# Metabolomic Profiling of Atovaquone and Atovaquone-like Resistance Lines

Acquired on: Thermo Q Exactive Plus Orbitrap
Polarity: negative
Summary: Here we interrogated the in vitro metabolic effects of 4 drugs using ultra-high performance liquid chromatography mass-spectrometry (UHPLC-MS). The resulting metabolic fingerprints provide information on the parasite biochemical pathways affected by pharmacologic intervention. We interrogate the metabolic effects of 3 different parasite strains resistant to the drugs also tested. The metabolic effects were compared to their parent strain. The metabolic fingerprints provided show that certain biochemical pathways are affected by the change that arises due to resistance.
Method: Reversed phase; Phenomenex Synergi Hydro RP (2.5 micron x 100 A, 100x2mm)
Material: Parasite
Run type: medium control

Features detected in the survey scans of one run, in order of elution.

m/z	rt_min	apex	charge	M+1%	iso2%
192.105	2.52	1.1e5	-	-	-
303.041	2.52	1.0e5	-	-	-
150.056	2.52	1.0e5	-	-	-
132.030	2.52	8.9e4	-	-	-
155.001	2.53	2.3e5	-	-	-
158.939	2.53	1.5e5	-	-	-
115.040	2.55	1.0e5	-	-	-
130.105	2.57	5.6e5	-	-	-
130.060	2.57	5.3e5	-	-	-
583.299	2.58	1.9e5	-	-	-
304.052	2.58	1.1e5	-	-	-
289.213	2.58	9.6e4	-	-	-
145.098	2.58	9.5e4	-	-	-
195.088	2.58	9.5e4	-	-	-
213.010	2.59	1.5e5	-	-	-
227.074	2.59	1.3e5	-	-	-
130.074	2.60	6.1e5	-	-	-
130.117	2.60	4.5e5	-	-	-
118.927	2.60	4.2e5	-	-	-
430.223	2.60	4.2e5	-	-	-
130.057	2.60	3.7e5	-	-	-
96.969	2.60	3.6e5	-	-	-
251.161	2.60	3.5e5	1	20	-
130.045	2.60	3.3e5	-	-	-
227.078	2.60	2.2e5	-	-	-
262.179	2.60	1.9e5	-	-	-
118.051	2.60	1.7e5	-	-	-
113.061	2.60	1.4e5	-	-	-
228.072	2.60	1.3e5	-	-	-
285.171	2.60	1.1e5	-	-	-
160.098	2.60	1.1e5	-	-	-
130.056	2.61	3.9e5	-	-	-
130.108	2.61	3.7e5	-	-	-
474.180	2.61	2.1e5	-	-	-
146.063	2.61	1.7e5	-	-	-
639.296	2.61	1.4e5	-	-	-
119.035	2.61	1.3e5	-	-	-
101.934	2.61	1.1e5	-	-	-
130.114	2.62	5.7e5	1	10	-
486.219	2.62	3.7e5	1	25	-
